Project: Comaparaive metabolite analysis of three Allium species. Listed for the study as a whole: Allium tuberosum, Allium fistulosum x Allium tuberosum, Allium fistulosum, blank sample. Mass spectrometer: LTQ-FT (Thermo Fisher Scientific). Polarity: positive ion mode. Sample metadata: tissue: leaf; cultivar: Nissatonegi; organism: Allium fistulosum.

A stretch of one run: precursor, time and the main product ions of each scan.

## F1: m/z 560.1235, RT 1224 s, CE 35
mass|Height
219.0439|58
348.0911|999
380.0530|123
462.8575|265
463.5029|69
471.8155|209
472.4271|332
498.8834|121
503.7928|49
547.4692|142

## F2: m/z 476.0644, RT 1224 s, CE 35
mass|Height
413.0266|999

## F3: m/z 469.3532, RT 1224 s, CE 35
mass|Height
247.0365|59
307.0000|144
321.0927|89
321.9448|55
337.1248|62
352.8304|141
391.8068|57
393.1058|999
394.0665|56
409.1144|55
410.3779|62
411.1370|237
412.2956|55
422.9286|87
423.8062|83
425.2250|132
433.0628|58
438.7442|56
450.9646|153
452.0122|82
453.1389|90
454.9961|206

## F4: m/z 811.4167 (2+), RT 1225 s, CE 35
mass|Height
665.7240|55
666.4716|78
679.8389|260
680.4846|290
722.7537|120
727.9024|51
736.6116|999
737.4916|206
788.1234|192
793.3673|49
794.0103|56
801.6957|61
1065.4724|67
1066.4832|49
1164.6003|167
1165.5493|98
1166.5840|43
1221.6545|71
1222.6442|40

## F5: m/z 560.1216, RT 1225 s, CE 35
mass|Height
219.1335|54
348.1940|999
380.1489|92
456.8776|46
462.9075|271
466.2328|60
471.8050|238
472.4909|404
498.8669|131
503.9690|78
510.0413|55
547.6081|140

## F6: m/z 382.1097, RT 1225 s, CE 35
mass|Height
130.1164|57
235.8973|90
253.0132|999
307.0699|116
313.9065|381
363.9377|73

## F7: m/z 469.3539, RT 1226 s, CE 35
mass|Height
320.0321|98
321.1705|110
336.9896|86
338.2579|57
353.2233|305
354.0568|89
378.9083|128
393.1409|999
404.0525|51
408.9198|178
411.0112|230
416.9925|53
425.1668|133
431.0619|71
439.0546|114
451.1186|265
452.2299|82
453.0930|128
454.0033|147
454.9819|125
459.3962|52
460.4046|112

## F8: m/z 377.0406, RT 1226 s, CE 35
mass|Height
307.9615|277
308.9482|999

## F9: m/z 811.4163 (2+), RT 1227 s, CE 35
mass|Height
665.9885|116
679.8195|307
680.4511|222
681.1264|88
722.3907|70
723.0298|72
736.5668|999
737.4954|204
788.1285|234
789.0675|49
793.1396|64
794.0813|74
801.7286|84
994.4167|52
1065.4728|66
1164.5465|156
1165.4990|95
1221.6182|76
1222.6161|55

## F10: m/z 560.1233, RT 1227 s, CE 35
mass|Height
219.1429|73
348.1251|999
380.0682|123
457.1217|53
462.4684|168
463.0880|337
466.3193|102
471.5519|342
472.2587|576
473.0381|48
498.9147|168
503.7653|94
509.9741|65
513.6934|42
537.7379|48
547.5001|146

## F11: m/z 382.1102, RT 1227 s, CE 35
mass|Height
130.1271|51
235.9765|110
253.0372|999
307.0497|97
313.9422|434
363.9893|67

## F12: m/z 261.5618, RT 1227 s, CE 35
mass|Height
155.8393|59
170.0414|91
173.1871|79
205.0555|154
206.1521|59
214.9388|98
216.0142|129
216.9966|287
218.1083|190
220.0518|239
221.0526|215
225.0693|63
229.1911|70
234.9896|50
238.8814|62
243.1295|344
244.1460|118
245.9411|999
246.8305|94
249.7962|67
252.1023|139

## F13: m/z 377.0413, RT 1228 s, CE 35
mass|Height
308.0024|338
308.9865|999

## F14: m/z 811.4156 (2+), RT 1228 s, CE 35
mass|Height
665.7472|52
666.4955|75
680.0850|497
681.0191|120
722.3813|85
723.1138|84
736.6072|999
737.4936|197
787.8619|106
788.6100|95
793.2441|65
801.8184|86
994.4440|50
1065.4932|69
1066.5343|40
1164.5548|202
1165.5176|108
1221.5963|72
1222.5859|55

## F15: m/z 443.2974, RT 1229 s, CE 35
mass|Height
156.1117|307
158.0749|166
175.1437|713
183.1653|44
228.2759|56
271.2036|999
288.3309|78
397.1400|51
401.3148|48
425.3532|390

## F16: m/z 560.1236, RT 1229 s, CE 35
mass|Height
219.1120|57
348.1079|999
380.1450|111
457.2640|44
462.7964|507
463.7352|46
466.2675|106
471.3536|556
472.2000|828
498.8806|204
503.9693|141
509.7938|52
538.1208|44
544.7529|45
547.7437|193

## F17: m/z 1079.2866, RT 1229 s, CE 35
mass|Height
505.7585|644
649.2158|264
660.2855|732
917.6796|999

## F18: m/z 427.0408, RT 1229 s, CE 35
mass|Height
233.1982|42
253.2657|47
278.1262|228
285.0545|50
287.0435|43
295.1049|85
296.7638|42
310.3188|66
365.6582|67
381.0630|187
382.8741|67
385.0662|63
395.1444|95
396.3040|56
408.3064|46
409.0836|61
410.3227|168
410.9560|999
412.0792|272
413.0475|52

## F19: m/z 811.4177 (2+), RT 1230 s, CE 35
mass|Height
665.8235|86
666.5383|92
680.0958|429
681.0294|107
722.6948|112
736.6190|999
737.6149|144
788.1513|172
789.1295|40
793.6014|68
801.7576|80
1065.4846|67
1164.5121|153
1165.5327|73
1221.6001|64
1222.5723|51

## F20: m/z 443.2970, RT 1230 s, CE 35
mass|Height
156.1590|329
175.1288|697
228.2538|44
269.0940|54
271.1620|999
288.3202|87
397.1685|48
401.3867|44
425.3764|388

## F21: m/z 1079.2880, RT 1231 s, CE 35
mass|Height
488.2245|555
626.1627|408
704.1760|999
723.7953|611
781.4907|420
880.8435|184
913.0585|170
916.9537|613
974.6301|882
988.9218|199
997.1348|141

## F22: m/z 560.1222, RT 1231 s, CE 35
mass|Height
219.1385|88
348.0763|999
380.0338|166
456.7650|59
457.5553|46
462.3458|143
463.0610|651
465.7110|74
466.5618|57
471.1286|517
471.7562|690
472.3707|869
498.0438|70
498.9812|254
503.6890|106
504.5724|50
510.0768|67
513.7011|68
544.8123|76
546.9391|48
547.5994|236
553.3608|64

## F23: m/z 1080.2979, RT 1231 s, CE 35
mass|Height
707.1911|754
755.4581|463
837.5079|965
860.5939|443
918.5123|999
939.9550|441

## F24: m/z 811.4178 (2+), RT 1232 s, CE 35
mass|Height
308.1475|42
666.0693|261
680.0765|770
680.9882|144
722.6213|203
727.7646|84
736.3117|993
737.0266|999
737.9897|59
787.9125|160
788.6191|177
793.1929|116
794.1021|88
801.7191|105
994.4885|47
1065.4739|116
1066.4243|74
1164.5833|263
1165.5464|163
1166.4719|46
1221.6272|114
1222.6056|67

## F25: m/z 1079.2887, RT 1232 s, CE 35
mass|Height
451.0411|718
617.6246|501
816.8236|381
839.9484|552
918.6501|999
1035.9714|871

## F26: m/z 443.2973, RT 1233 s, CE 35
mass|Height
156.1425|323
158.1788|144
175.0913|645
271.2755|999
288.3553|116
401.2462|50
425.3276|388

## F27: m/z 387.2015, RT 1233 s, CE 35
mass|Height
338.9607|100
339.9642|128
350.9449|706
353.2158|75
354.0531|724
355.2451|78
355.9390|402
368.1071|73
368.8152|599
371.0519|196
371.9424|999

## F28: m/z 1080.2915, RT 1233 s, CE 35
mass|Height
458.7239|332
488.3368|120
917.1849|999
957.3541|802
965.7667|453
1052.6577|738

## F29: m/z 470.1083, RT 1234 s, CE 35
mass|Height
219.1908|75
251.0264|126
341.0434|108
348.1653|245
380.0379|999
452.1235|49

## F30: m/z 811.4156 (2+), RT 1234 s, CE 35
mass|Height
666.1570|273
666.9899|70
679.8067|408
680.5218|605
722.6358|214
723.4503|60
727.7200|98
736.2831|999
737.0270|999
788.0695|319
789.0535|91
793.2065|144
794.1011|83
801.7265|118
994.4782|84
1065.5555|157
1066.5461|72
1164.5688|304
1165.5493|164
1166.6075|62
1221.5902|91
1222.5343|74

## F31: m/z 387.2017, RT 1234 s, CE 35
mass|Height
339.0293|106
339.9962|125
350.9072|749
353.0270|71
354.0405|732
355.2401|96
355.9395|415
368.2121|92
368.8448|590
371.0225|170
371.9721|999
373.1058|66

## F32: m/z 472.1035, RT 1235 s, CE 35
mass|Height
217.0966|55
219.1100|119
221.1488|45
251.0115|82
253.0609|101
342.0007|54
343.0080|151
348.1594|218
349.1754|97
350.1171|145
380.1541|545
381.0822|375
382.0620|999
454.0395|41

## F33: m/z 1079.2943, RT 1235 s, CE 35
mass|Height
495.1795|999
635.6392|517
735.1649|980
1061.5459|307

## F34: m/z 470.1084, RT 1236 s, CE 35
mass|Height
219.0695|62
251.1488|109
340.8355|118
348.1211|232
380.0784|999
451.9873|43

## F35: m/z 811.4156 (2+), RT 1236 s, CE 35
mass|Height
665.8400|56
666.5962|78
680.1020|470
681.0372|89
722.6308|138
727.7260|55
736.5839|999
737.4890|197
788.0837|189
788.9620|42
793.1895|82
794.1029|50
801.7368|67
1065.5176|80
1164.5621|180
1165.5076|108
1166.5004|40
1221.5225|59
1222.5791|46

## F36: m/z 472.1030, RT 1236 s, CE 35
mass|Height
217.1151|49
219.0960|115
251.0410|68
253.0029|104
342.9193|145
348.1129|208
349.1660|70
350.1877|139
380.0726|507
381.1290|334
382.1078|999
454.0132|74

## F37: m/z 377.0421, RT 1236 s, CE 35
mass|Height
291.0031|250
307.9832|337
309.0829|999

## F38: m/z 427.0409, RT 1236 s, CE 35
mass|Height
210.9610|75
231.1226|110
278.0703|197
309.9983|121
327.8705|96
365.2177|48
366.1712|48
381.0255|234
395.0069|110
396.0049|81
408.3568|40
409.2143|74
410.9355|999
411.8669|145

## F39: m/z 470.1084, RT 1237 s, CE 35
mass|Height
219.1592|72
251.0361|101
340.9289|112
348.2215|227
380.0680|999
452.0340|49

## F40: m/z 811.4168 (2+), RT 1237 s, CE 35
mass|Height
308.1720|47
666.1431|200
680.0908|811
681.0172|141
722.6373|219
723.5084|56
727.6821|99
736.3868|999
737.0591|868
738.0848|56
788.1618|334
789.2010|63
793.6248|137
801.7191|91
994.4817|63
1065.5134|106
1066.4717|98
1164.5558|262
1165.6013|198
1166.6290|62
1221.4985|95
1222.6584|69

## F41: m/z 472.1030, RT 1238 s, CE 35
mass|Height
217.0502|43
219.1071|98
251.0645|90
253.1173|105
341.8994|73
342.8743|142
348.1206|251
349.1065|91
350.1440|146
380.0581|531
381.0869|461
382.0610|999
454.0494|71

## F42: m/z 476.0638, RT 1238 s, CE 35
mass|Height
413.0211|999

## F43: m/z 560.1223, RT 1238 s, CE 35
mass|Height
219.1019|61
266.0693|46
348.1619|999
380.0786|70
428.1346|209
432.8552|44
457.1729|95
462.8852|609
466.5325|67
472.0121|768
472.7151|181
498.9025|232
503.8188|177
509.7374|67
513.7978|57
544.2610|58
544.8763|50
547.5372|271
553.3965|63

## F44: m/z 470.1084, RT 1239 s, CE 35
mass|Height
219.1962|72
251.0412|119
340.8979|99
348.1153|231
380.0498|999
451.9711|127

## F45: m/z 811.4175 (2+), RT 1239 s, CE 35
mass|Height
666.0969|131
680.0763|424
681.0340|99
722.5510|119
728.1537|40
736.5844|999
737.5483|128
788.1093|158
793.1487|69
801.6684|58
1065.4646|64
1066.5598|43
1164.5239|158
1165.5918|93
1221.5144|49
1222.5500|56

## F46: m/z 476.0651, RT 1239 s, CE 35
mass|Height
413.0143|999

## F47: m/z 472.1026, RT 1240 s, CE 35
mass|Height
217.1804|42
219.0834|97
221.2039|41
251.0067|68
253.1160|108
341.9507|52
342.9042|131
348.0895|226
349.0699|79
350.1911|126
380.0423|519
381.0844|301
382.0499|999
453.8877|344

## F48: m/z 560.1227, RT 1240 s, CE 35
mass|Height
219.1608|74
266.2401|67
348.0828|999
380.0261|119
428.2125|250
457.1655|50
462.2404|57
462.9682|553
466.2704|117
472.0655|724
472.7824|178
498.9448|212
504.0073|94
510.0558|48
513.6019|50
538.1166|52
544.6347|96
547.5398|263

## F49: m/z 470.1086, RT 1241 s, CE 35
mass|Height
217.1053|43
219.1731|80
251.1580|137
341.1686|88
348.1243|230
380.1078|999
452.0661|483

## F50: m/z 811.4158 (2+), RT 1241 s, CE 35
mass|Height
308.2204|43
665.7609|79
666.4991|139
680.1140|678
681.1059|123
722.6685|163
727.6695|79
736.3169|999
737.0179|933
737.9964|72
788.0991|297
789.0368|67
792.8535|64
793.7104|118
801.7602|100
994.5109|61
1065.5254|133
1066.5276|68
1164.5830|228
1165.5841|175
1221.5649|104
1222.5400|75

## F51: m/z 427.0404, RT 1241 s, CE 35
mass|Height
197.1328|274
211.0842|86
231.2048|157
258.9029|84
278.2198|352
279.1305|56
307.9987|65
310.2079|408
311.2100|50
328.2011|390
340.9980|43
359.2897|52
362.3522|50
366.3582|55
381.0471|122
395.1825|48
396.1385|86
408.2455|87
409.0733|179
409.9163|46
410.9876|999
411.9362|200

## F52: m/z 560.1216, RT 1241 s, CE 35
mass|Height
219.1768|63
266.2476|80
348.1799|854
380.1132|123
428.1694|291
456.8916|125
462.8575|801
466.3438|180
471.7626|387
472.3672|999
498.1038|49
498.9526|251
499.9239|45
503.7651|131
509.7404|74
513.7318|55
538.0434|60
544.1463|61
545.0580|85
547.5434|344
553.3976|93

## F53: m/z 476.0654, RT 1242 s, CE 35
mass|Height
412.9809|999

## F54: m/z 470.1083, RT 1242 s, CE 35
mass|Height
219.2224|69
251.0434|123
341.0007|137
348.1572|200
380.0660|941
451.9917|999

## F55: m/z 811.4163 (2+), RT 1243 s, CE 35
mass|Height
666.0761|205
680.1371|842
680.9926|118
722.4211|120
723.1078|130
727.7473|58
736.2805|999
737.0478|949
737.9792|78
788.1805|282
789.0871|83
793.2557|96
794.1292|88
801.6808|131
994.4756|78
1065.4974|113
1066.5588|119
1164.5889|299
1165.5900|135
1166.5044|61
1221.5234|101
1222.6533|89

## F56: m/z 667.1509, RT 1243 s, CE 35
mass|Height
287.1101|268
463.0657|999

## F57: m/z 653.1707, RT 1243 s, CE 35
mass|Height
287.1608|897
449.1151|999
491.1385|70

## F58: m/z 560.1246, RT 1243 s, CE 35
mass|Height
219.1216|67
348.0895|999
380.1016|134
428.2566|66
457.2627|57
462.7907|356
463.4328|74
465.9915|69
466.8281|61
471.7408|201
472.3544|604
473.0507|60
498.9200|139
503.9871|76
538.3211|41
544.6270|79
547.4681|159

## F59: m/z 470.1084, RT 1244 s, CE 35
mass|Height
219.1527|84
250.9854|125
340.2426|42
341.0243|110
348.2011|220
380.0661|999
452.0206|622

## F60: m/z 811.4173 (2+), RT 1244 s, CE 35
mass|Height
665.8121|130
666.5307|149
680.1182|798
681.0016|181
722.6473|217
727.7060|89
736.3911|999
737.0579|894
737.9860|55
788.1843|288
789.1092|64
793.0541|92
794.1201|82
801.7364|78
994.2858|57
1065.4628|136
1066.5088|67
1164.5269|269
1165.5291|135
1166.5752|49
1221.4851|117
1222.5593|80

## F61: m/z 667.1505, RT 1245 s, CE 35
mass|Height
287.1176|235
463.1033|999

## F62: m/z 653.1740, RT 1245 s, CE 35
mass|Height
287.0467|801
449.0394|999
491.0755|68

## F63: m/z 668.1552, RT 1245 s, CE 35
mass|Height
287.0304|255
288.1174|179
463.0279|724
464.0308|999
